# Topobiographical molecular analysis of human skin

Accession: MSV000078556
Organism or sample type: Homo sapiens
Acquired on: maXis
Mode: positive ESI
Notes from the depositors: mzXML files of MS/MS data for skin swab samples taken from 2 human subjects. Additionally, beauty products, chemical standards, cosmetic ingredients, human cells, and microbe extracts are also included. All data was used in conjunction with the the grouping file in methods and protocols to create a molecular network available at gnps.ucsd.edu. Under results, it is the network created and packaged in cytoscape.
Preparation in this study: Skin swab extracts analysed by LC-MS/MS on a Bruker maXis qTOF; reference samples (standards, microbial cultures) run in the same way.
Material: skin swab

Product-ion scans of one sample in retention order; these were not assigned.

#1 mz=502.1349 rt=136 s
105.0310 = 0.67 | 181.0438 = 0.97 | 185.0816 = 0.70 | 187.0748 = 1.00 | 227.0969 = 0.91 | 251.0298 = 0.73 | 275.2603 = 0.73 | 416.1186 = 0.70 | 418.8891 = 0.76 | 460.2059 = 0.76

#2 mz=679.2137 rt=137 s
243.0647 = 0.04 | 243.1049 = 0.04 | 317.1094 = 0.05 | 337.1031 = 0.40 | 338.1075 = 0.09 | 339.1380 = 0.04 | 365.1330 = 1.00 | 366.1351 = 0.24 | 367.1404 = 0.04 | 539.1260 = 0.04

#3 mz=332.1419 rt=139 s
105.0331 = 0.25 | 106.0358 = 0.03 | 149.0583 = 1.00 | 150.0633 = 0.18 | 185.0246 = 0.03 | 225.1117 = 0.03 | 227.0668 = 0.03 | 270.0699 = 0.03 | 299.1367 = 0.03 | 313.2886 = 0.03

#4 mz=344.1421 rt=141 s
105.0319 = 0.53 | 106.0355 = 0.14 | 153.0666 = 0.06 | 163.0731 = 1.00 | 164.0772 = 0.30 | 201.1269 = 0.06 | 232.0946 = 0.07 | 269.0891 = 0.06 | 299.0852 = 0.06 | 344.1430 = 0.06

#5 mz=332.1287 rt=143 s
105.0338 = 0.26 | 106.0349 = 0.04 | 129.0595 = 0.03 | 149.0583 = 1.00 | 150.0615 = 0.11 | 152.0475 = 0.04 | 155.1075 = 0.03 | 158.0931 = 0.03 | 213.0912 = 0.04 | 217.0419 = 0.03

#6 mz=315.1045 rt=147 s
105.0310 = 0.26 | 117.0671 = 0.05 | 149.0583 = 1.00 | 150.0620 = 0.18 | 151.9983 = 0.05 | 207.9736 = 0.06 | 215.1100 = 0.06 | 249.0804 = 0.05 | 251.2029 = 0.05 | 297.0975 = 0.05

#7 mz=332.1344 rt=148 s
105.0320 = 0.28 | 106.0348 = 0.07 | 107.0393 = 0.04 | 148.0776 = 0.04 | 149.0583 = 1.00 | 150.0610 = 0.19 | 189.0513 = 0.04 | 249.1306 = 0.05 | 250.0667 = 0.04 | 291.0188 = 0.04

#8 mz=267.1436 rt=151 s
107.0886 = 0.22 | 141.0077 = 0.23 | 152.0154 = 0.30 | 174.8143 = 0.27 | 209.1162 = 0.24 | 237.0974 = 0.28 | 247.0211 = 0.29 | 249.1450 = 0.27 | 265.1035 = 0.40 | 265.1402 = 1.00

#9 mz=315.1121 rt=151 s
105.0306 = 0.49 | 149.0578 = 1.00 | 150.0594 = 0.27 | 159.0468 = 0.08 | 195.0492 = 0.07 | 213.1432 = 0.09 | 268.1421 = 0.07 | 277.1168 = 0.13 | 281.1793 = 0.07 | 313.1757 = 0.09

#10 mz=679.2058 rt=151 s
187.1262 = 0.05 | 210.0430 = 0.05 | 277.1069 = 0.05 | 337.1021 = 0.53 | 338.1077 = 0.21 | 365.1339 = 1.00 | 366.1373 = 0.19 | 367.1422 = 0.08 | 455.1099 = 0.05 | 589.2410 = 0.05

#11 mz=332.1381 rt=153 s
105.0320 = 0.22 | 106.0387 = 0.03 | 109.0978 = 0.03 | 149.0583 = 1.00 | 150.0601 = 0.18 | 209.0762 = 0.03 | 233.0557 = 0.03 | 249.0994 = 0.04 | 252.0388 = 0.03 | 296.0910 = 0.03

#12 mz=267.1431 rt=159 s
123.0465 = 0.20 | 149.1296 = 0.17 | 173.0565 = 0.17 | 207.0966 = 0.49 | 208.1459 = 0.22 | 217.0859 = 0.24 | 219.0980 = 0.17 | 249.1104 = 1.00 | 250.1476 = 0.16 | 265.1405 = 0.31

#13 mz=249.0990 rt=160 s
115.0512 = 0.64 | 115.9577 = 0.66 | 128.0609 = 0.54 | 129.0671 = 0.64 | 144.0572 = 0.54 | 167.0560 = 0.48 | 187.0733 = 0.93 | 204.0773 = 0.58 | 231.0990 = 1.00 | 232.0947 = 0.57

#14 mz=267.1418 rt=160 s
115.0519 = 0.12 | 123.1127 = 0.12 | 129.0675 = 0.19 | 144.0508 = 0.13 | 159.0771 = 0.12 | 199.0744 = 0.14 | 217.0860 = 0.13 | 249.1106 = 1.00 | 250.1156 = 0.23 | 265.1401 = 0.19

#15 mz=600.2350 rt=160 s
189.0885 = 0.10 | 203.0678 = 0.08 | 204.0768 = 0.11 | 249.1110 = 1.00 | 250.1135 = 0.27 | 251.1240 = 0.07 | 267.1207 = 0.43 | 268.1242 = 0.09 | 337.0996 = 0.11 | 365.1347 = 0.10

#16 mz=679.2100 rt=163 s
163.0688 = 0.15 | 241.9748 = 0.09 | 337.1031 = 0.85 | 338.1049 = 0.23 | 365.1354 = 1.00 | 366.1399 = 0.29 | 367.1400 = 0.11 | 399.0566 = 0.08 | 423.1113 = 0.08 | 517.1863 = 0.08

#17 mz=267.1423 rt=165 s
102.0451 = 0.26 | 115.0495 = 0.31 | 129.0605 = 0.25 | 208.1085 = 0.25 | 247.0825 = 0.27 | 249.1093 = 0.29 | 250.1098 = 0.26 | 265.0970 = 0.37 | 265.1395 = 1.00 | 265.2548 = 0.32

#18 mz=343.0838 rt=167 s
105.0319 = 0.37 | 106.0345 = 0.05 | 163.0738 = 1.00 | 163.1305 = 0.14 | 164.0794 = 0.07 | 176.0784 = 0.05 | 181.0461 = 0.10 | 185.1181 = 0.05 | 191.1345 = 0.04 | 305.2469 = 0.05

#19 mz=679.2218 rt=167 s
105.0341 = 0.09 | 164.0806 = 0.08 | 181.0466 = 0.11 | 237.0913 = 0.08 | 265.0971 = 0.08 | 337.1024 = 0.58 | 338.1069 = 0.20 | 365.1312 = 1.00 | 366.1379 = 0.36 | 517.1270 = 0.08

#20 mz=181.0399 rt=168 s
97.9677 = 0.18 | 101.0968 = 0.28 | 107.0704 = 0.86 | 121.0993 = 0.13 | 123.0803 = 0.15 | 147.0413 = 0.26 | 154.0709 = 0.15 | 163.1318 = 1.00 | 171.0649 = 0.14 | 179.0681 = 0.14

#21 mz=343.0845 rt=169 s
97.0272 = 0.06 | 105.0325 = 0.48 | 106.0330 = 0.07 | 109.0288 = 0.07 | 163.0740 = 1.00 | 163.1308 = 0.18 | 164.0762 = 0.13 | 181.0487 = 0.54 | 182.0504 = 0.10 | 325.0889 = 0.08

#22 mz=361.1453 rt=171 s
105.0314 = 0.28 | 106.0360 = 0.05 | 163.0738 = 1.00 | 164.0765 = 0.06 | 181.0638 = 0.05 | 181.0849 = 0.05 | 181.1243 = 0.05 | 185.1138 = 0.05 | 227.1001 = 0.04 | 281.1432 = 0.05

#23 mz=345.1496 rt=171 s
105.0319 = 0.41 | 163.0740 = 1.00 | 163.1292 = 0.12 | 164.0764 = 0.14 | 169.1208 = 0.06 | 181.0459 = 0.09 | 185.1128 = 0.95 | 186.1165 = 0.13 | 264.0798 = 0.06 | 343.0907 = 0.07

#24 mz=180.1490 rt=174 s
101.0961 = 0.11 | 107.0693 = 0.58 | 108.0739 = 0.09 | 147.0401 = 0.08 | 148.0526 = 0.06 | 154.0733 = 0.10 | 161.0578 = 0.14 | 163.0282 = 0.06 | 163.1318 = 1.00 | 164.1330 = 0.12

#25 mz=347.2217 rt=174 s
103.0504 = 0.05 | 107.0455 = 0.04 | 115.0495 = 0.03 | 133.0642 = 0.04 | 137.0586 = 0.10 | 163.0720 = 0.05 | 185.1138 = 1.00 | 186.1165 = 0.15 | 203.0984 = 0.05 | 301.0976 = 0.04

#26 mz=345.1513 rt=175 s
105.0313 = 0.47 | 106.0351 = 0.11 | 121.0980 = 0.10 | 137.0585 = 0.16 | 163.0731 = 1.00 | 163.1322 = 0.18 | 164.0779 = 0.13 | 173.0943 = 0.10 | 185.1147 = 0.63 | 309.1638 = 0.13

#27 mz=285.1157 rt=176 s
111.1172 = 0.88 | 123.0001 = 0.59 | 163.0724 = 0.69 | 173.0838 = 0.51 | 185.1200 = 0.49 | 226.1091 = 0.49 | 227.0578 = 1.00 | 234.1058 = 0.61 | 243.2288 = 0.73 | 245.0648 = 0.71

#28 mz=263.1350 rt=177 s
97.0983 = 0.25 | 125.0966 = 0.21 | 171.1005 = 0.28 | 189.1095 = 0.45 | 209.1534 = 0.16 | 227.1268 = 1.00 | 227.1579 = 0.18 | 228.1295 = 0.25 | 245.0646 = 0.17 | 245.1358 = 0.84

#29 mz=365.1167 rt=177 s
138.9824 = 0.96 | 149.0606 = 0.93 | 162.0674 = 0.85 | 167.0559 = 0.89 | 184.0307 = 0.85 | 188.0249 = 0.85 | 257.0759 = 0.89 | 303.2807 = 1.00 | 323.0835 = 0.93 | 335.7267 = 0.93

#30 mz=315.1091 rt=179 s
105.0307 = 0.29 | 105.0676 = 0.09 | 106.0369 = 0.10 | 149.0583 = 1.00 | 150.0618 = 0.23 | 151.0625 = 0.09 | 227.0608 = 0.07 | 245.0648 = 0.11 | 263.0815 = 0.09 | 281.1662 = 0.07

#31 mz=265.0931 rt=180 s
173.0574 = 0.92 | 190.0586 = 0.24 | 203.0694 = 0.24 | 205.0839 = 1.00 | 206.0878 = 0.44 | 209.1150 = 0.42 | 217.0827 = 0.57 | 229.1417 = 0.28 | 245.0721 = 0.29 | 263.0779 = 0.34

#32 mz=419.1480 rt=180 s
145.0634 = 0.38 | 167.0693 = 0.41 | 173.0587 = 0.25 | 190.0626 = 0.28 | 205.0835 = 1.00 | 217.0846 = 0.43 | 235.0949 = 0.51 | 265.1068 = 0.26 | 330.1092 = 0.28 | 383.1465 = 0.26

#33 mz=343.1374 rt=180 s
105.0320 = 0.42 | 107.0434 = 0.05 | 163.0743 = 1.00 | 163.1855 = 0.05 | 164.0785 = 0.08 | 266.1147 = 0.05 | 291.1003 = 0.07 | 311.1842 = 0.05 | 325.0892 = 0.07 | 341.1561 = 0.12

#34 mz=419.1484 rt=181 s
167.0682 = 0.46 | 173.0581 = 0.41 | 190.0623 = 0.61 | 205.0833 = 1.00 | 217.0841 = 0.57 | 235.0942 = 0.50 | 247.0910 = 0.33 | 265.1043 = 0.38 | 330.1097 = 0.33 | 401.1570 = 0.31

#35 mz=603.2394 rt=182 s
189.0349 = 0.06 | 209.0479 = 0.18 | 227.0573 = 0.38 | 228.0616 = 0.08 | 245.0676 = 0.31 | 263.0785 = 0.22 | 365.1317 = 0.11 | 415.1609 = 1.00 | 416.1643 = 0.22 | 433.1751 = 0.14

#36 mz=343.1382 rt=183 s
105.0314 = 0.33 | 106.0371 = 0.07 | 145.0617 = 0.07 | 163.0735 = 1.00 | 164.0776 = 0.19 | 181.0500 = 0.10 | 217.0711 = 0.05 | 263.0792 = 0.05 | 271.1687 = 0.05 | 341.1567 = 0.07

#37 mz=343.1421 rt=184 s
105.0326 = 0.68 | 106.0368 = 0.07 | 119.0481 = 0.11 | 137.0608 = 0.07 | 150.0268 = 0.07 | 163.0739 = 1.00 | 164.0764 = 0.34 | 181.0445 = 0.19 | 223.1688 = 0.07 | 291.1954 = 0.07

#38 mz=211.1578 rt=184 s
105.0311 = 0.20 | 109.0637 = 0.16 | 109.1008 = 0.16 | 110.1012 = 0.15 | 135.1152 = 0.20 | 149.0578 = 1.00 | 151.1468 = 0.15 | 153.1259 = 0.16 | 167.1114 = 0.13 | 193.1580 = 0.20

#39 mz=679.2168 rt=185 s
179.0671 = 0.06 | 181.0466 = 0.10 | 337.1031 = 0.60 | 337.2047 = 0.05 | 338.1046 = 0.11 | 365.1346 = 1.00 | 366.1364 = 0.34 | 367.1388 = 0.09 | 367.2084 = 0.08 | 614.4426 = 0.05

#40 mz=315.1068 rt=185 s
105.0318 = 0.17 | 106.0380 = 0.09 | 107.0476 = 0.13 | 124.1185 = 0.06 | 133.0637 = 0.11 | 134.1040 = 0.08 | 149.0589 = 1.00 | 150.0561 = 0.09 | 177.0914 = 0.09 | 299.1817 = 0.09

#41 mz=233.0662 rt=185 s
119.0460 = 0.88 | 125.0928 = 0.88 | 129.1002 = 0.88 | 147.0070 = 0.88 | 159.1122 = 0.92 | 162.9659 = 0.96 | 175.0934 = 1.00 | 205.1223 = 0.81 | 210.9260 = 0.81 | 215.0345 = 0.96

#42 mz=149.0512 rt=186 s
105.0323 = 1.00 | 106.0349 = 0.13 | 107.0488 = 0.08 | 115.0027 = 0.09 | 115.9984 = 0.08 | 121.0267 = 0.09 | 130.0054 = 0.07 | 139.0153 = 0.09 | 147.0827 = 0.10

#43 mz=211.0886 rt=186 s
100.9895 = 0.03 | 105.0321 = 0.48 | 106.0348 = 0.09 | 132.0582 = 0.03 | 149.0583 = 1.00 | 150.0610 = 0.27 | 153.1257 = 0.03 | 179.0484 = 0.03 | 191.1016 = 0.03 | 193.2157 = 0.03

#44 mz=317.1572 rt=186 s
105.0320 = 0.41 | 105.0677 = 0.14 | 106.0368 = 0.09 | 107.0469 = 0.57 | 133.0627 = 0.18 | 149.0583 = 1.00 | 150.0623 = 0.11 | 151.0554 = 0.11 | 155.1065 = 0.09 | 281.1714 = 0.13

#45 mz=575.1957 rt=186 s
233.0753 = 0.22 | 261.1059 = 0.07 | 267.0498 = 0.08 | 337.1014 = 0.08 | 365.0844 = 0.06 | 365.1339 = 1.00 | 366.1375 = 0.34 | 367.1372 = 0.12 | 381.0446 = 0.06 | 573.2044 = 0.08

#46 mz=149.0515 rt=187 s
105.0330 = 1.00 | 106.0351 = 0.15 | 116.0647 = 0.07 | 131.0456 = 0.10 | 131.9690 = 0.08 | 132.0055 = 0.09 | 134.8694 = 0.10 | 136.0286 = 0.07

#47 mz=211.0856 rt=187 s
105.0320 = 0.30 | 106.0359 = 0.06 | 121.0346 = 0.02 | 149.0585 = 1.00 | 149.0921 = 0.02 | 150.0607 = 0.14 | 151.0664 = 0.03

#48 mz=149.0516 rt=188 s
93.0559 = 0.04 | 105.0323 = 1.00 | 106.0357 = 0.09 | 131.0820 = 0.04 | 147.0753 = 0.06

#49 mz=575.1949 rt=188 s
160.9884 = 0.04 | 215.0267 = 0.04 | 233.0755 = 0.11 | 261.1091 = 0.05 | 337.1003 = 0.14 | 338.1096 = 0.04 | 365.1344 = 1.00 | 366.1354 = 0.31 | 400.0538 = 0.04 | 459.7194 = 0.04

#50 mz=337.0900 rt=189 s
105.0310 = 0.38 | 120.0800 = 0.38 | 147.9785 = 0.44 | 149.0713 = 0.38 | 151.0611 = 0.51 | 192.1090 = 0.43 | 223.1415 = 0.41 | 230.0657 = 0.70 | 301.1697 = 0.71 | 335.1779 = 1.00

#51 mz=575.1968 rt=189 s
109.0667 = 0.05 | 233.0780 = 0.10 | 261.1075 = 0.06 | 305.0966 = 0.04 | 337.1033 = 0.15 | 365.1343 = 1.00 | 366.1373 = 0.20 | 367.1333 = 0.05 | 367.2185 = 0.04 | 524.2500 = 0.04

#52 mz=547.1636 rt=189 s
181.0473 = 0.06 | 233.0761 = 0.11 | 249.0680 = 0.04 | 337.1010 = 1.00 | 338.1056 = 0.17 | 339.1101 = 0.04 | 365.1330 = 0.04 | 366.1297 = 0.05 | 366.1554 = 0.04 | 545.2836 = 0.06

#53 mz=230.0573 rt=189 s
105.0316 = 0.27 | 149.0574 = 1.00 | 150.0603 = 0.08 | 211.0621 = 0.08 | 211.0961 = 0.30 | 211.1360 = 0.08 | 212.0985 = 0.11 | 213.0956 = 0.07 | 213.1580 = 0.07 | 215.1384 = 0.10

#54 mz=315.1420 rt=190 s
105.0325 = 0.39 | 107.0461 = 0.30 | 133.0635 = 0.17 | 137.0602 = 0.07 | 149.0586 = 1.00 | 150.0632 = 0.23 | 177.0891 = 0.09 | 193.1162 = 0.10 | 197.1152 = 0.07 | 313.1590 = 0.12

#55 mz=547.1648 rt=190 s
153.0509 = 0.05 | 181.0488 = 0.14 | 233.0761 = 0.21 | 273.0252 = 0.07 | 337.1031 = 1.00 | 338.1064 = 0.38 | 339.1124 = 0.08 | 365.1377 = 0.05 | 440.1156 = 0.06 | 509.9505 = 0.06

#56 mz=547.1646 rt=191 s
153.0543 = 0.05 | 181.0500 = 0.05 | 182.0497 = 0.04 | 233.0785 = 0.09 | 337.1028 = 1.00 | 337.1682 = 0.05 | 338.1054 = 0.32 | 343.1001 = 0.08 | 344.1190 = 0.04 | 365.1346 = 0.10

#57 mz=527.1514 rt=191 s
153.0537 = 0.16 | 154.0603 = 0.15 | 155.0704 = 0.11 | 181.0471 = 1.00 | 182.0515 = 0.31 | 185.0779 = 0.41 | 199.0593 = 0.15 | 319.1490 = 0.15 | 343.1014 = 0.17 | 365.1263 = 0.11

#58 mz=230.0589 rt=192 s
87.9012 = 0.05 | 105.0319 = 0.31 | 106.0344 = 0.07 | 149.0586 = 1.00 | 150.0638 = 0.23 | 186.9534 = 0.07 | 187.0965 = 0.05 | 211.0950 = 0.56 | 212.0978 = 0.13 | 213.1030 = 0.07

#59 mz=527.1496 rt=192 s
125.0590 = 0.04 | 153.0532 = 0.11 | 154.0609 = 0.07 | 181.0483 = 1.00 | 182.0502 = 0.10 | 185.0789 = 0.30 | 199.0585 = 0.13 | 283.0773 = 0.04 | 325.0906 = 0.10 | 343.0998 = 0.14

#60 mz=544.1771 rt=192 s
153.0538 = 0.16 | 181.0484 = 1.00 | 185.0786 = 0.21 | 199.0552 = 0.18 | 233.0764 = 0.15 | 325.0898 = 0.15 | 337.1021 = 0.98 | 338.1043 = 0.15 | 343.1018 = 0.36 | 365.1303 = 0.20

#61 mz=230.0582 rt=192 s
105.0314 = 0.28 | 106.0343 = 0.11 | 149.0576 = 1.00 | 150.0622 = 0.19 | 179.0032 = 0.07 | 207.0544 = 0.06 | 209.0700 = 0.07 | 211.0951 = 0.60 | 211.1664 = 0.06 | 212.0976 = 0.19

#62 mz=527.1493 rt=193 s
140.0477 = 0.06 | 153.0532 = 0.08 | 154.0594 = 0.06 | 181.0480 = 1.00 | 182.0508 = 0.10 | 185.0807 = 0.20 | 199.0574 = 0.19 | 233.0743 = 0.07 | 325.0910 = 0.17 | 343.1005 = 0.24

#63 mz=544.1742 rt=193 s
105.0325 = 0.10 | 113.0558 = 0.07 | 150.0621 = 0.07 | 153.0528 = 0.08 | 181.0469 = 0.25 | 182.0510 = 0.09 | 233.0744 = 0.17 | 337.1027 = 1.00 | 338.1025 = 0.11 | 343.1037 = 0.07

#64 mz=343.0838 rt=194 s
97.0643 = 0.05 | 105.0321 = 0.52 | 112.0876 = 0.05 | 123.0465 = 0.05 | 163.0739 = 1.00 | 164.0776 = 0.18 | 181.0498 = 0.08 | 230.0967 = 0.05 | 280.0605 = 0.05 | 291.1987 = 0.05

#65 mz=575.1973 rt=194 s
207.1258 = 0.05 | 233.0767 = 0.10 | 234.0798 = 0.06 | 337.1033 = 0.21 | 365.1355 = 1.00 | 365.1888 = 0.06 | 366.0914 = 0.06 | 366.1372 = 0.21 | 367.1428 = 0.07 | 484.2029 = 0.06

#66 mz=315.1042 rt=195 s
105.0324 = 0.39 | 137.0577 = 0.06 | 149.0574 = 1.00 | 150.0606 = 0.16 | 151.0757 = 0.08 | 225.0875 = 0.07 | 237.0975 = 0.08 | 261.1988 = 0.06 | 279.1335 = 0.21 | 313.1606 = 0.17

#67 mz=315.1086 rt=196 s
105.0323 = 0.41 | 138.0604 = 0.07 | 149.0582 = 1.00 | 180.0552 = 0.06 | 199.1530 = 0.08 | 211.0658 = 0.08 | 212.0694 = 0.08 | 279.1372 = 0.21 | 297.1456 = 0.07 | 313.1579 = 0.19

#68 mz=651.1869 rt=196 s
169.0481 = 0.07 | 279.0863 = 0.08 | 335.1903 = 0.11 | 337.1033 = 1.00 | 337.1598 = 0.07 | 337.1935 = 0.11 | 338.1071 = 0.21 | 339.1044 = 0.07 | 351.1711 = 0.08 | 365.1318 = 0.09

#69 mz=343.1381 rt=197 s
105.0319 = 0.56 | 106.0358 = 0.10 | 128.0563 = 0.08 | 133.8415 = 0.07 | 137.0927 = 0.07 | 163.0738 = 1.00 | 164.0770 = 0.15 | 186.0590 = 0.07 | 219.0440 = 0.07 | 301.1391 = 0.09

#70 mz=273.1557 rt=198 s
101.0603 = 0.29 | 111.0425 = 0.98 | 129.0531 = 1.00 | 139.0832 = 0.17 | 149.0588 = 0.23 | 155.1083 = 0.17 | 168.0828 = 0.16 | 201.1115 = 0.82 | 202.1158 = 0.23 | 257.2420 = 0.23

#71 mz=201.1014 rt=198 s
101.0583 = 0.49 | 111.0433 = 0.60 | 113.0516 = 0.11 | 123.1214 = 0.14 | 129.0533 = 1.00 | 130.0541 = 0.15 | 155.1040 = 0.17 | 156.1394 = 0.15 | 183.0261 = 0.11 | 183.0986 = 0.14

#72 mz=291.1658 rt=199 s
101.0585 = 0.05 | 111.0427 = 0.14 | 129.0525 = 0.20 | 147.0636 = 0.03 | 183.1009 = 0.08 | 201.1107 = 1.00 | 202.1135 = 0.11 | 273.1676 = 0.26 | 274.1709 = 0.04

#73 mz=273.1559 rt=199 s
101.0580 = 0.17 | 111.0434 = 0.83 | 129.0525 = 0.83 | 149.0589 = 0.28 | 183.1013 = 0.26 | 184.1034 = 0.21 | 201.1105 = 1.00 | 202.1165 = 0.17 | 255.1127 = 0.16 | 257.2446 = 0.38

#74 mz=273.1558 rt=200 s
101.0588 = 0.36 | 103.0738 = 0.16 | 111.0421 = 0.57 | 129.0533 = 0.97 | 149.0562 = 0.35 | 183.0992 = 0.33 | 201.1100 = 1.00 | 202.1116 = 0.20 | 257.0671 = 0.24 | 257.2402 = 0.35

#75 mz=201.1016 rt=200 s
101.0576 = 0.54 | 111.0426 = 1.00 | 112.0449 = 0.20 | 129.0538 = 0.84 | 130.0572 = 0.13 | 137.0956 = 0.13 | 147.0627 = 0.13 | 155.1054 = 0.10 | 157.1519 = 0.10 | 183.0998 = 0.22

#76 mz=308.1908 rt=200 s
101.0596 = 0.03 | 111.0426 = 0.06 | 129.0533 = 0.14 | 183.0989 = 0.05 | 201.1104 = 1.00 | 202.1129 = 0.11 | 229.0907 = 0.02 | 273.1680 = 0.32 | 274.1715 = 0.06 | 291.1797 = 0.03

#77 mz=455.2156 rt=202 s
220.0987 = 0.06 | 229.0887 = 0.09 | 238.0905 = 0.08 | 257.0701 = 0.13 | 275.0779 = 0.17 | 310.1508 = 1.00 | 311.1546 = 0.23 | 312.1505 = 0.07 | 452.1883 = 0.08 | 453.2852 = 0.15

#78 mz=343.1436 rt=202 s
105.0323 = 0.54 | 106.0342 = 0.10 | 127.0750 = 0.11 | 163.0742 = 1.00 | 164.0760 = 0.15 | 165.0787 = 0.07 | 195.0521 = 0.07 | 205.1591 = 0.07 | 255.0302 = 0.07 | 269.0579 = 0.07

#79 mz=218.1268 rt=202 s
101.0579 = 0.11 | 105.0314 = 0.11 | 111.0424 = 0.20 | 129.0539 = 0.35 | 147.0635 = 0.12 | 147.1235 = 0.08 | 183.0994 = 0.12 | 201.1108 = 1.00 | 202.1155 = 0.32 | 216.1698 = 0.11

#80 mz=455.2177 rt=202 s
201.1138 = 0.12 | 229.0853 = 0.09 | 257.0652 = 0.09 | 275.0760 = 0.20 | 310.1521 = 1.00 | 311.1570 = 0.08 | 312.1448 = 0.10 | 385.1175 = 0.08 | 453.2121 = 0.08 | 453.2814 = 0.07

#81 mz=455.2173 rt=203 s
183.0768 = 0.03 | 193.0608 = 0.03 | 229.0876 = 0.07 | 257.0672 = 0.06 | 275.0778 = 0.08 | 310.1519 = 1.00 | 311.1545 = 0.11 | 312.1473 = 0.03 | 347.1339 = 0.02 | 453.2840 = 0.03

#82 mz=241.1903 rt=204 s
95.0816 = 0.11 | 99.0013 = 0.10 | 101.0567 = 0.18 | 123.1140 = 0.10 | 163.0718 = 0.14 | 201.1113 = 1.00 | 223.0916 = 0.15 | 225.1109 = 0.14 | 227.1266 = 0.10 | 229.0958 = 0.12

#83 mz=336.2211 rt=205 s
174.0687 = 0.68 | 183.0798 = 0.63 | 206.0800 = 0.63 | 207.1373 = 0.74 | 225.0908 = 0.74 | 251.1084 = 0.71 | 255.0779 = 0.71 | 255.1859 = 0.71 | 263.0844 = 0.97 | 315.1343 = 1.00

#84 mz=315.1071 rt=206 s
105.0324 = 0.18 | 107.0487 = 0.08 | 116.0604 = 0.04 | 123.0439 = 0.04 | 133.0285 = 0.04 | 149.0582 = 0.87 | 150.0629 = 0.08 | 153.0861 = 0.04 | 177.0876 = 0.04 | 313.1600 = 1.00

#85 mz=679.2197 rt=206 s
151.0365 = 0.13 | 207.0600 = 0.07 | 214.1634 = 0.07 | 278.0775 = 0.06 | 337.1024 = 0.58 | 338.1031 = 0.15 | 355.2139 = 0.07 | 365.1320 = 1.00 | 366.1420 = 0.23 | 391.2076 = 0.09

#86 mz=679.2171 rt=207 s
137.0573 = 0.10 | 151.0389 = 0.16 | 169.0454 = 0.09 | 313.0971 = 0.07 | 335.1839 = 0.07 | 337.1015 = 0.40 | 338.1052 = 0.12 | 365.1334 = 1.00 | 366.1369 = 0.19 | 367.1358 = 0.09

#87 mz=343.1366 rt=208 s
105.0326 = 0.54 | 105.0696 = 0.10 | 106.0353 = 0.13 | 109.0654 = 0.06 | 163.0731 = 1.00 | 164.0790 = 0.15 | 165.0778 = 0.07 | 209.1509 = 0.06 | 291.1867 = 0.05 | 311.1957 = 0.05

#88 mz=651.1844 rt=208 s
117.0671 = 0.11 | 119.0827 = 0.08 | 229.0814 = 0.08 | 313.1616 = 0.15 | 313.8729 = 0.10 | 335.1295 = 0.08 | 337.1025 = 1.00 | 338.1046 = 0.31 | 365.1357 = 0.11 | 649.2563 = 0.10

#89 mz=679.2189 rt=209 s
260.1068 = 0.07 | 337.1019 = 0.83 | 338.1058 = 0.23 | 365.1340 = 1.00 | 366.1332 = 0.50 | 367.1310 = 0.21 | 417.2345 = 0.07 | 436.9221 = 0.07 | 509.2142 = 0.07 | 609.6856 = 0.07

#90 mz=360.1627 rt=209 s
105.0330 = 0.33 | 106.0345 = 0.07 | 133.0997 = 0.03 | 143.1049 = 0.05 | 163.0739 = 1.00 | 164.0760 = 0.11 | 171.1407 = 0.03 | 243.1607 = 0.04 | 249.0711 = 0.03 | 289.1781 = 0.03

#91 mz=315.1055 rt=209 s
98.0580 = 0.06 | 105.0317 = 0.31 | 105.0672 = 0.06 | 149.0583 = 1.00 | 150.0626 = 0.17 | 178.0574 = 0.08 | 199.1496 = 0.07 | 227.1208 = 0.07 | 304.1296 = 0.07 | 313.1610 = 0.42

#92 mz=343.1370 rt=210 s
105.0311 = 0.43 | 106.0357 = 0.11 | 155.1069 = 0.08 | 163.0740 = 1.00 | 164.0780 = 0.15 | 273.1813 = 0.08 | 275.2007 = 0.06 | 291.1932 = 0.07 | 325.2132 = 0.06 | 329.1763 = 0.06

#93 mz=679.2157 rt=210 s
243.1017 = 0.06 | 295.1748 = 0.06 | 337.1030 = 0.46 | 337.1994 = 0.06 | 338.1075 = 0.16 | 339.1127 = 0.08 | 365.1330 = 1.00 | 366.1367 = 0.20 | 367.1413 = 0.09 | 468.2029 = 0.06

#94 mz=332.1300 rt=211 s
105.0329 = 0.15 | 137.0927 = 0.06 | 149.0586 = 1.00 | 150.0616 = 0.21 | 260.0843 = 0.05 | 266.2184 = 0.05 | 279.1859 = 0.06 | 294.1202 = 0.04 | 313.1629 = 0.05 | 313.2920 = 0.04

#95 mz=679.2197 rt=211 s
187.1099 = 0.08 | 214.0295 = 0.07 | 238.1640 = 0.08 | 261.1080 = 0.10 | 337.1029 = 0.61 | 338.1050 = 0.39 | 339.1092 = 0.09 | 365.1333 = 1.00 | 366.1371 = 0.37 | 406.1049 = 0.09

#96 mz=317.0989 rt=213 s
105.0309 = 0.16 | 107.0475 = 0.13 | 133.0632 = 0.08 | 143.0025 = 0.07 | 149.0583 = 1.00 | 150.0614 = 0.25 | 183.0017 = 0.07 | 227.0846 = 0.07 | 299.1512 = 0.10 | 315.1732 = 0.13

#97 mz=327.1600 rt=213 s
147.0848 = 0.19 | 249.2559 = 0.24 | 267.2614 = 0.24 | 285.2767 = 1.00 | 286.2798 = 0.24 | 291.1591 = 0.26 | 303.2841 = 0.44 | 304.2884 = 0.22 | 325.1581 = 0.44 | 325.1933 = 0.23

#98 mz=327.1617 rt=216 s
117.0907 = 0.25 | 209.1594 = 0.17 | 233.1557 = 0.19 | 267.1534 = 0.19 | 267.2676 = 0.41 | 285.2762 = 1.00 | 286.2787 = 0.17 | 295.1888 = 0.18 | 303.2863 = 0.42 | 304.6983 = 0.15

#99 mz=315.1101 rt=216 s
95.0844 = 0.07 | 105.0330 = 0.44 | 106.0350 = 0.17 | 107.0463 = 0.11 | 133.0631 = 0.20 | 135.0772 = 0.07 | 149.0582 = 1.00 | 150.0597 = 0.22 | 216.0733 = 0.07 | 313.1598 = 0.26

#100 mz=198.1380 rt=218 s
98.0580 = 1.00 | 101.0590 = 0.90 | 111.0449 = 0.62 | 124.9615 = 0.52 | 129.0524 = 0.52 | 133.0262 = 0.55 | 137.0950 = 0.55 | 163.1423 = 0.59 | 176.0284 = 0.52 | 183.1444 = 0.59
